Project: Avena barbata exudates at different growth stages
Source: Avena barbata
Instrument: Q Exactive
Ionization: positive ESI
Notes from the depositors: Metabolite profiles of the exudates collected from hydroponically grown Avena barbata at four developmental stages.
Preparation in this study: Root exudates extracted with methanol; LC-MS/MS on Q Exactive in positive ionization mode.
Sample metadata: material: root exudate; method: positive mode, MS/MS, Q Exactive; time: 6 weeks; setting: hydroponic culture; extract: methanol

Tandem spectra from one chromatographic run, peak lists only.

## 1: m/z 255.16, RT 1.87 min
- 57.071 (23);
- 109.102 (33);
- 137.096 (26);
- 139.076 (24);
- 151.149 (27);
- 191.144 (26);
- 193.159 (37);
- 195.139 (1000);
- 196.142 (59);
- 199.097 (32);
- 237.150 (38);
- 239.149 (25);
- 255.159 (226)

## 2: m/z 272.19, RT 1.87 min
- 195.139 (510);
- 196.142 (26);
- 255.160 (1000);
- 256.163 (93)

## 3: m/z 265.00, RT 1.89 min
- 102.092 (29);
- 196.966 (22);
- 223.978 (447);
- 237.993 (22);
- 241.988 (1000);
- 256.004 (327)

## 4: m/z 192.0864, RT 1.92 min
- 102.056 (1000);
- 103.040 (44);
- 103.059 (25);
- 114.056 (20);
- 132.066 (224);
- 146.082 (27);
- 174.077 (35);
- 192.087 (188)

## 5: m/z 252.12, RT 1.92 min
- 59.050 (24);
- 72.045 (152);
- 86.061 (26);
- 121.065 (44);
- 223.978 (427);
- 224.980 (20);
- 234.113 (29);
- 241.988 (1000);
- 242.991 (48);
- 252.124 (179)

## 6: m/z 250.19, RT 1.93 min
- 200.147 (64);
- 223.977 (841);
- 241.988 (1000);
- 250.192 (79)

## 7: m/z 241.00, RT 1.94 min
- 60.046 (182);
- 99.081 (49);
- 105.034 (45);
- 109.102 (38);
- 120.045 (54);
- 121.102 (43);
- 123.118 (52);
- 205.159 (49);
- 213.993 (1000);
- 222.113 (44);
- 223.133 (46);
- 223.170 (124);
- 223.977 (489);
- 232.004 (579)

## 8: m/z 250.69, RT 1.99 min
- 59.050 (22);
- 102.092 (22);
- 116.108 (31);
- 123.117 (27);
- 200.147 (118);
- 223.978 (762);
- 241.988 (1000)

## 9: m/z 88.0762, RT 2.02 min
- 60.046 (43);
- 68.050 (6);
- 70.066 (242);
- 72.045 (119);
- 88.077 (1000)

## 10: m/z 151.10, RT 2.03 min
- 58.066 (38);
- 59.074 (43);
- 89.061 (944);
- 90.064 (34);
- 91.055 (26);
- 95.086 (21);
- 105.071 (40);
- 107.071 (25);
- 107.086 (22);
- 133.066 (102);
- 133.086 (27);
- 134.061 (1000)

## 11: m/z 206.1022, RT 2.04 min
- 82.066 (44);
- 84.045 (79);
- 86.061 (48);
- 88.040 (172);
- 102.056 (1000);
- 116.071 (579);
- 126.056 (87);
- 128.071 (50);
- 136.062 (47);
- 146.082 (139);
- 162.077 (696);
- 174.077 (117);
- 188.092 (117);
- 206.103 (928)

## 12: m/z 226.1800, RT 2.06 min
- 81.071 (96);
- 83.086 (64);
- 95.086 (76);
- 97.102 (59);
- 107.086 (65);
- 112.077 (36);
- 121.102 (57);
- 163.149 (183);
- 173.133 (65);
- 180.175 (332);
- 181.159 (83);
- 198.186 (91);
- 208.170 (43);
- 226.181 (1000)

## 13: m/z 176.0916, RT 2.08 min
- 60.046 (45);
- 72.045 (138);
- 96.045 (137);
- 98.061 (47);
- 116.071 (43);
- 126.056 (87);
- 128.071 (127);
- 144.066 (1000);
- 145.070 (53);
- 149.024 (166);
- 158.061 (28);
- 158.082 (46);
- 158.118 (68);
- 176.093 (223)

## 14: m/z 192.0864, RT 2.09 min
- 102.056 (1000);
- 103.040 (45);
- 103.059 (28);
- 114.056 (23);
- 132.066 (223);
- 146.082 (29);
- 174.077 (36);
- 192.087 (209)

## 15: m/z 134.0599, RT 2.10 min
- 53.040 (9);
- 74.061 (25);
- 79.055 (67);
- 91.055 (164);
- 105.034 (12);
- 106.066 (272);
- 107.050 (9);
- 107.069 (10);
- 109.065 (23);
- 116.050 (115);
- 119.061 (8);
- 124.052 (11);
- 132.045 (11);
- 134.061 (1000)

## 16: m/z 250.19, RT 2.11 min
- 59.050 (33);
- 102.092 (49);
- 116.108 (46);
- 123.117 (37);
- 200.147 (49);
- 223.978 (778);
- 241.988 (1000);
- 250.192 (200)

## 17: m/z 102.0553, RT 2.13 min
- 55.055 (24);
- 56.051 (207);
- 60.045 (22);
- 72.082 (38);
- 74.025 (1000);
- 74.061 (593);
- 84.045 (238);
- 85.029 (120);
- 102.056 (698)

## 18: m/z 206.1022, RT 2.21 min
- 82.066 (40);
- 84.045 (85);
- 86.061 (66);
- 88.040 (182);
- 102.056 (1000);
- 103.059 (37);
- 116.071 (589);
- 126.055 (75);
- 128.072 (43);
- 146.082 (172);
- 162.077 (730);
- 174.077 (143);
- 188.093 (139);
- 206.103 (927)

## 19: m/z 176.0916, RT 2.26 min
- 60.046 (47);
- 72.045 (133);
- 96.045 (141);
- 98.061 (64);
- 103.040 (41);
- 116.071 (45);
- 126.056 (78);
- 128.071 (116);
- 135.045 (78);
- 144.066 (1000);
- 145.070 (46);
- 149.024 (130);
- 158.082 (52);
- 176.093 (249)

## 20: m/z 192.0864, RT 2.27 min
- 102.056 (1000);
- 103.040 (46);
- 103.059 (32);
- 132.066 (218);
- 146.082 (32);
- 174.077 (32);
- 192.087 (203)

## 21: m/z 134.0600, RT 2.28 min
- 56.051 (31);
- 59.050 (16);
- 73.066 (16);
- 74.061 (102);
- 79.055 (78);
- 88.077 (18);
- 91.055 (161);
- 105.034 (17);
- 106.066 (289);
- 106.087 (25);
- 109.066 (23);
- 116.050 (88);
- 116.071 (35);
- 134.061 (1000)

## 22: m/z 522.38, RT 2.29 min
- 205.159 (81);
- 223.170 (105);
- 272.971 (425);
- 307.228 (70);
- 393.280 (76);
- 433.313 (79);
- 451.323 (302);
- 469.334 (771);
- 470.338 (134);
- 487.344 (546);
- 488.347 (88);
- 505.355 (1000);
- 506.358 (177);
- 522.381 (925)

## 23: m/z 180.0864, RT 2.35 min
- 60.045 (231);
- 71.050 (90);
- 84.045 (54);
- 88.040 (583);
- 102.056 (364);
- 116.072 (61);
- 120.066 (1000);
- 126.056 (48);
- 148.061 (82);
- 162.056 (202);
- 162.077 (171);
- 162.092 (221);
- 163.043 (74);
- 180.087 (725)

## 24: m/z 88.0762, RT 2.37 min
- 68.051 (5);
- 70.066 (233);
- 71.069 (6);
- 72.045 (228);
- 88.077 (1000)

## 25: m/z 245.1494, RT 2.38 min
- 58.066 (151);
- 70.066 (313);
- 74.061 (827);
- 86.097 (368);
- 118.087 (383);
- 125.097 (171);
- 132.103 (354);
- 144.102 (492);
- 155.118 (166);
- 189.112 (249);
- 199.145 (402);
- 201.124 (381);
- 227.139 (214);
- 245.153 (1000)

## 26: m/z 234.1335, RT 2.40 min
- 87.045 (113);
- 97.029 (167);
- 102.092 (154);
- 114.056 (144);
- 115.040 (148);
- 140.071 (114);
- 158.082 (696);
- 172.079 (154);
- 176.092 (980);
- 186.077 (137);
- 202.108 (203);
- 206.085 (279);
- 217.108 (182);
- 234.134 (1000)

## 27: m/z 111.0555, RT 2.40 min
- 56.051 (16);
- 67.055 (11);
- 69.046 (29);
- 69.071 (14);
- 70.041 (30);
- 70.066 (9);
- 71.061 (8);
- 82.066 (9);
- 83.061 (219);
- 93.046 (109);
- 93.058 (18);
- 111.056 (1000)

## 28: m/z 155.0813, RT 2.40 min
- 58.066 (76);
- 86.061 (92);
- 95.061 (97);
- 96.045 (151);
- 109.077 (19);
- 113.072 (114);
- 123.056 (21);
- 124.040 (23);
- 136.076 (22);
- 137.071 (47);
- 138.079 (248);
- 141.066 (38);
- 149.972 (27);
- 155.082 (1000)

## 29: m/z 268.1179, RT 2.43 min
- 60.046 (32);
- 72.045 (955);
- 74.061 (44);
- 102.056 (113);
- 137.060 (156);
- 177.055 (35);
- 179.071 (57);
- 191.071 (52);
- 205.087 (43);
- 220.097 (46);
- 221.082 (72);
- 232.098 (70);
- 250.108 (126);
- 268.119 (1000)

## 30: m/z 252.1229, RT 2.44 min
- 59.050 (107);
- 60.045 (100);
- 86.061 (394);
- 107.050 (102);
- 116.071 (67);
- 117.055 (162);
- 161.060 (89);
- 179.071 (64);
- 190.087 (71);
- 192.070 (96);
- 202.072 (99);
- 208.098 (345);
- 234.113 (115);
- 252.124 (1000)

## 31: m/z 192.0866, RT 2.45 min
- 102.056 (1000);
- 103.040 (44);
- 103.059 (34);
- 114.056 (25);
- 132.066 (233);
- 146.082 (30);
- 174.076 (40);
- 192.087 (208)

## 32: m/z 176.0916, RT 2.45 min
- 60.046 (52);
- 68.050 (22);
- 72.045 (138);
- 96.045 (145);
- 98.061 (60);
- 114.056 (27);
- 116.071 (46);
- 126.056 (83);
- 128.071 (119);
- 135.045 (24);
- 144.066 (1000);
- 145.070 (45);
- 158.082 (32);
- 176.092 (213)

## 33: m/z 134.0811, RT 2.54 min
- 56.051 (272);
- 74.061 (1000);
- 88.077 (64);
- 102.056 (36);
- 106.066 (23);
- 106.087 (73);
- 116.071 (186);
- 134.082 (203)

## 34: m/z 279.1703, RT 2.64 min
- 57.071 (112);
- 86.097 (921);
- 87.101 (21);
- 120.081 (287);
- 149.024 (1000);
- 150.027 (44);
- 166.087 (106);
- 167.034 (21);
- 233.166 (31);
- 238.108 (26);
- 256.004 (34);
- 279.171 (190)

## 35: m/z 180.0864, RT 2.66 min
- 55.019 (147);
- 60.045 (222);
- 69.035 (156);
- 71.050 (995);
- 88.040 (199);
- 99.045 (186);
- 102.056 (364);
- 117.055 (431);
- 120.066 (1000);
- 148.040 (72);
- 148.061 (73);
- 151.064 (104);
- 162.077 (154);
- 180.087 (959)

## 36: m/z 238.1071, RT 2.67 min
- 60.046 (34);
- 72.045 (1000);
- 74.061 (35);
- 86.061 (44);
- 102.056 (120);
- 103.040 (50);
- 107.050 (153);
- 149.060 (84);
- 161.060 (36);
- 175.076 (47);
- 190.087 (83);
- 202.087 (53);
- 220.098 (177);
- 238.108 (939)

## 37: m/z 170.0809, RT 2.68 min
- 72.045 (29);
- 89.072 (81);
- 125.060 (47);
- 134.061 (82);
- 151.076 (138);
- 152.071 (1000);
- 153.075 (53);
- 170.082 (409)

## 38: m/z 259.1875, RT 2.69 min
- 70.066 (24);
- 87.056 (50);
- 87.092 (22);
- 112.113 (47);
- 130.098 (1000);
- 131.102 (22);
- 146.081 (40);
- 227.050 (103)

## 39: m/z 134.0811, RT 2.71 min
- 56.051 (209);
- 59.050 (24);
- 74.061 (1000);
- 75.064 (22);
- 104.050 (30);
- 116.071 (74);
- 134.082 (209)

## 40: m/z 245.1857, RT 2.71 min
- 86.097 (1000);
- 87.101 (24);
- 132.102 (63);
- 199.181 (34);
- 245.187 (154)

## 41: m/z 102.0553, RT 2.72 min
- 56.051 (41);
- 57.035 (96);
- 73.041 (27);
- 74.061 (37);
- 84.045 (86);
- 85.029 (1000);
- 86.033 (26);
- 102.056 (165)

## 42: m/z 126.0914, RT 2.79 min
- 56.051 (17);
- 60.046 (42);
- 67.055 (88);
- 68.051 (47);
- 69.035 (35);
- 81.071 (21);
- 84.082 (418);
- 85.085 (19);
- 108.082 (68);
- 109.041 (24);
- 109.053 (44);
- 109.065 (60);
- 111.021 (27);
- 126.092 (1000)

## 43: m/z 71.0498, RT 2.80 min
- 53.003 (184);
- 53.040 (43);
- 53.941 (17);
- 54.007 (21);
- 54.035 (95);
- 55.019 (25);
- 61.372 (18);
- 71.050 (1000)

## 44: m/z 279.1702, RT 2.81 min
- 57.071 (92);
- 86.097 (1000);
- 87.101 (29);
- 120.081 (437);
- 121.085 (23);
- 149.024 (728);
- 150.027 (36);
- 166.087 (130);
- 233.166 (32);
- 256.004 (24);
- 279.171 (227)

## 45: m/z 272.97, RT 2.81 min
- 223.054 (76);
- 230.101 (91);
- 241.065 (1000);
- 242.066 (52);
- 255.080 (35);
- 272.971 (589)

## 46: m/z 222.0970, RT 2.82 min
- 60.046 (108);
- 72.045 (76);
- 84.046 (97);
- 102.056 (518);
- 103.040 (134);
- 130.051 (120);
- 132.066 (429);
- 144.066 (368);
- 149.024 (179);
- 153.041 (314);
- 162.077 (487);
- 176.074 (117);
- 204.087 (370);
- 222.098 (1000)

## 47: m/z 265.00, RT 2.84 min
- 72.082 (33);
- 120.081 (31);
- 223.978 (460);
- 241.988 (1000);
- 256.004 (339)

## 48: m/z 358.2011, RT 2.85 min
- 86.097 (93);
- 135.081 (42);
- 161.097 (122);
- 191.107 (1000);
- 192.111 (58);
- 199.181 (87);
- 227.177 (90);
- 358.202 (376)

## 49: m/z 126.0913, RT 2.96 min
- 56.051 (22);
- 60.046 (33);
- 67.055 (92);
- 68.051 (55);
- 69.034 (26);
- 81.046 (16);
- 81.071 (22);
- 84.045 (16);
- 84.082 (404);
- 108.082 (67);
- 109.053 (24);
- 109.066 (56);
- 111.021 (35);
- 126.092 (1000)

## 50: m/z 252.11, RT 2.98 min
- 59.050 (30);
- 117.055 (36);
- 136.062 (233);
- 147.048 (66);
- 192.070 (154);
- 206.085 (36);
- 223.978 (439);
- 224.981 (24);
- 241.988 (1000);
- 242.991 (53);
- 252.111 (28)

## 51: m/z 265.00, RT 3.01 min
- 72.082 (48);
- 120.082 (24);
- 223.977 (421);
- 237.994 (21);
- 241.988 (1000);
- 256.004 (332)

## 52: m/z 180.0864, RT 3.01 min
- 60.045 (204);
- 71.050 (63);
- 84.045 (50);
- 88.040 (87);
- 102.056 (323);
- 103.040 (22);
- 120.066 (958);
- 126.056 (36);
- 133.053 (39);
- 148.061 (46);
- 151.063 (188);
- 162.056 (34);
- 162.077 (176);
- 180.088 (1000)

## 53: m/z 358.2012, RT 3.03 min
- 86.097 (96);
- 135.081 (55);
- 161.097 (128);
- 191.107 (1000);
- 192.112 (42);
- 199.181 (99);
- 200.139 (20);
- 227.175 (82);
- 358.202 (368)

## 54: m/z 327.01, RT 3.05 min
- 98.985 (1000);
- 103.040 (80);
- 147.066 (30);
- 173.060 (165);
- 174.064 (33);
- 174.993 (553);
- 235.118 (27);
- 251.001 (213);
- 311.171 (40)

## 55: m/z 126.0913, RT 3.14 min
- 56.051 (44);
- 60.045 (44);
- 67.055 (96);
- 68.050 (52);
- 69.034 (15);
- 81.046 (40);
- 81.071 (32);
- 84.082 (424);
- 108.045 (14);
- 108.081 (57);
- 109.053 (31);
- 109.065 (57);
- 111.021 (55);
- 126.092 (1000)

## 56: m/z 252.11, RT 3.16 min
- 59.050 (26);
- 117.055 (30);
- 136.062 (370);
- 147.048 (25);
- 192.069 (69);
- 223.978 (436);
- 224.980 (21);
- 241.988 (1000);
- 242.991 (50);
- 252.110 (41)

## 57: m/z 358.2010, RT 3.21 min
- 86.097 (27);
- 135.081 (26);
- 161.097 (114);
- 167.107 (44);
- 191.107 (1000);
- 192.111 (70);
- 199.181 (24);
- 200.141 (22);
- 227.176 (54);
- 305.176 (20);
- 323.187 (26);
- 358.203 (355)

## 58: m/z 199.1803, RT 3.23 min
- 69.071 (104);
- 74.097 (1000);
- 83.086 (23);
- 86.097 (56);
- 100.077 (352);
- 111.117 (111);
- 142.087 (110);
- 142.123 (62);
- 156.066 (25);
- 168.102 (60);
- 175.986 (23);
- 181.098 (27);
- 182.155 (54);
- 199.181 (924)

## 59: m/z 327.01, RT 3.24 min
- 98.985 (1000);
- 103.040 (49);
- 173.060 (94);
- 174.993 (610);
- 251.001 (226);
- 327.008 (40)

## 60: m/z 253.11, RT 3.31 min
- 117.055 (80);
- 136.062 (1000);
- 137.067 (108);
- 253.113 (41)

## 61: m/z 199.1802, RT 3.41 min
- 69.071 (101);
- 74.097 (1000);
- 83.087 (25);
- 86.097 (26);
- 100.077 (347);
- 111.117 (147);
- 116.071 (21);
- 142.123 (59);
- 156.067 (21);
- 167.046 (83);
- 175.986 (53);
- 181.098 (20);
- 182.155 (55);
- 199.181 (916)

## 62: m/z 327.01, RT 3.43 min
- 98.985 (1000);
- 116.071 (35);
- 173.061 (29);
- 174.993 (480);
- 178.073 (113);
- 251.001 (226)

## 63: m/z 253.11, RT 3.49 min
- 117.055 (81);
- 136.062 (1000);
- 137.067 (112);
- 253.113 (42)

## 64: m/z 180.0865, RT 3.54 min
- 60.045 (240);
- 84.046 (42);
- 88.040 (88);
- 102.056 (374);
- 103.040 (66);
- 120.066 (1000);
- 126.056 (56);
- 127.051 (67);
- 134.061 (255);
- 148.061 (54);
- 152.072 (41);
- 162.056 (205);
- 162.076 (172);
- 180.088 (743)

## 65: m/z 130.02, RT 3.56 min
- 57.071 (31);
- 69.993 (141);
- 74.098 (53);
- 87.020 (1000);
- 99.092 (24)

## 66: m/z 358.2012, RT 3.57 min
- 135.081 (26);
- 161.097 (126);
- 191.107 (1000);
- 192.111 (68);
- 227.177 (24);
- 341.182 (42);
- 358.203 (408)

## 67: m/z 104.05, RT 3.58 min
- 58.066 (25);
- 60.082 (22);
- 61.041 (1000);
- 104.046 (112)

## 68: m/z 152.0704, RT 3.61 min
- 58.066 (81);
- 59.074 (106);
- 89.061 (63);
- 106.066 (36);
- 134.061 (1000);
- 135.064 (46);
- 152.071 (568)

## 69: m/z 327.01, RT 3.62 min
- 98.985 (1000);
- 116.071 (43);
- 174.993 (580);
- 178.073 (661);
- 179.077 (57);
- 210.100 (74);
- 251.001 (226)

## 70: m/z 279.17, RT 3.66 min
- 57.071 (116);
- 86.097 (833);
- 87.101 (24);
- 120.082 (86);
- 149.024 (1000);
- 150.027 (50);
- 166.087 (112);
- 167.035 (26);
- 205.086 (31);
- 256.004 (34);
- 279.171 (167)

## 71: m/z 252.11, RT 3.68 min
- 59.050 (26);
- 98.985 (27);
- 117.055 (27);
- 136.062 (350);
- 216.087 (26);
- 223.978 (420);
- 241.988 (1000);
- 242.991 (50);
- 252.109 (111)

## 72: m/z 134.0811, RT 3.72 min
- 56.051 (141);
- 74.061 (1000);
- 75.064 (27);
- 88.040 (43);
- 102.056 (41);
- 116.071 (50);
- 134.082 (140)

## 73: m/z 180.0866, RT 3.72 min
- 60.046 (228);
- 84.046 (67);
- 85.029 (22);
- 88.040 (80);
- 102.056 (367);
- 103.040 (65);
- 120.066 (1000);
- 121.070 (21);
- 126.056 (38);
- 134.061 (221);
- 148.061 (74);
- 162.056 (162);
- 162.076 (175);
- 180.088 (767)

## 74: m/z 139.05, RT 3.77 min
- 70.041 (22);
- 93.046 (20);
- 113.047 (44);
- 121.040 (1000);
- 122.044 (51);
- 139.051 (90)

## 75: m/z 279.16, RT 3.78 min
- 57.071 (30);
- 86.097 (1000);
- 87.101 (24);
- 120.081 (38);
- 149.024 (241);
- 166.087 (133)

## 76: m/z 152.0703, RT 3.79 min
- 58.066 (78);
- 59.074 (112);
- 89.061 (59);
- 91.055 (40);
- 106.066 (15);
- 107.050 (27);
- 120.045 (36);
- 133.053 (41);
- 134.061 (762);
- 135.064 (44);
- 152.071 (1000)

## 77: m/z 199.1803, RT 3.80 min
- 69.071 (94);
- 72.082 (62);
- 74.097 (1000);
- 86.097 (50);
- 100.077 (344);
- 111.117 (93);
- 116.071 (101);
- 125.071 (59);
- 142.123 (58);
- 167.046 (48);
- 175.985 (54);
- 181.098 (70);
- 182.155 (47);
- 199.181 (812)

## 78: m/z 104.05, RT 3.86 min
- 61.041 (1000);
- 104.046 (126)

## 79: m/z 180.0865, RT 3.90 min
- 60.046 (224);
- 84.045 (48);
- 85.029 (42);
- 88.040 (109);
- 102.056 (359);
- 103.040 (54);
- 120.066 (1000);
- 126.056 (39);
- 134.061 (176);
- 148.061 (65);
- 151.063 (101);
- 162.056 (109);
- 162.077 (179);
- 180.088 (845)

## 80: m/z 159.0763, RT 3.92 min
- 60.045 (100);
- 68.050 (60);
- 69.046 (77);
- 72.045 (55);
- 81.046 (84);
- 87.045 (66);
- 93.046 (411);
- 96.045 (172);
- 114.056 (258);
- 123.056 (686);
- 132.066 (490);
- 140.071 (53);
- 141.066 (518);
- 159.077 (1000)

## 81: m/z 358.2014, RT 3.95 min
- 135.081 (47);
- 161.097 (138);
- 167.108 (24);
- 173.096 (20);
- 191.107 (1000);
- 192.111 (61);
- 305.175 (41);
- 323.186 (38);
- 358.202 (394)

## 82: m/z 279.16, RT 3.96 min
- 57.071 (23);
- 86.097 (1000);
- 87.101 (27);
- 120.081 (35);
- 149.024 (201);
- 166.087 (131)

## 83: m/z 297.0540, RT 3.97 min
- 56.051 (47);
- 104.054 (352);
- 120.082 (26);
- 166.087 (66);
- 184.020 (105);
- 194.028 (1000);
- 195.031 (62);
- 240.033 (460);
- 240.084 (30);
- 241.037 (30);
- 251.048 (52);
- 297.055 (610)

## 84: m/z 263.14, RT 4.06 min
- 56.051 (106);
- 86.097 (486);
- 104.054 (1000);
- 132.102 (45);
- 150.059 (108);
- 188.092 (33);
- 215.140 (117);
- 217.137 (52);
- 263.143 (343)

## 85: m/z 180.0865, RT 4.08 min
- 60.046 (248);
- 84.046 (51);
- 85.029 (40);
- 88.040 (102);
- 102.056 (372);
- 103.040 (46);
- 120.066 (1000);
- 126.056 (39);
- 134.061 (113);
- 148.061 (80);
- 162.055 (71);
- 162.077 (210);
- 180.088 (771)

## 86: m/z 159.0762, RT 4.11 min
- 60.046 (158);
- 72.045 (23);
- 86.061 (27);
- 93.046 (62);
- 114.056 (68);
- 114.092 (32);
- 123.056 (81);
- 132.066 (1000);
- 133.070 (42);
- 141.067 (51);
- 159.077 (184)

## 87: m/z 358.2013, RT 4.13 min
- 135.081 (20);
- 161.097 (145);
- 191.107 (1000);
- 192.111 (57);
- 323.187 (22);
- 358.203 (380)

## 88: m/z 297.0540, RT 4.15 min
- 88.077 (24);
- 104.054 (104);
- 184.020 (70);
- 194.028 (1000);
- 195.031 (59);
- 240.033 (427);
- 240.083 (31);
- 241.037 (34);
- 251.048 (61);
- 297.055 (701)

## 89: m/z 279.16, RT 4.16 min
- 57.071 (65);
- 86.097 (1000);
- 87.101 (22);
- 120.082 (42);
- 149.024 (469);
- 150.027 (20);
- 166.087 (133)

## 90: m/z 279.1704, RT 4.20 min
- 57.071 (92);
- 86.097 (1000);
- 87.101 (24);
- 120.081 (42);
- 149.024 (746);
- 150.028 (29);
- 166.087 (128);
- 205.087 (25);
- 256.004 (28);
- 279.171 (140)

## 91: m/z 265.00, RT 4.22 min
- 72.082 (124);
- 104.054 (52);
- 105.057 (30);
- 106.049 (46);
- 120.081 (39);
- 129.066 (23);
- 166.087 (38);
- 223.978 (426);
- 237.993 (21);
- 241.988 (1000);
- 256.004 (336)
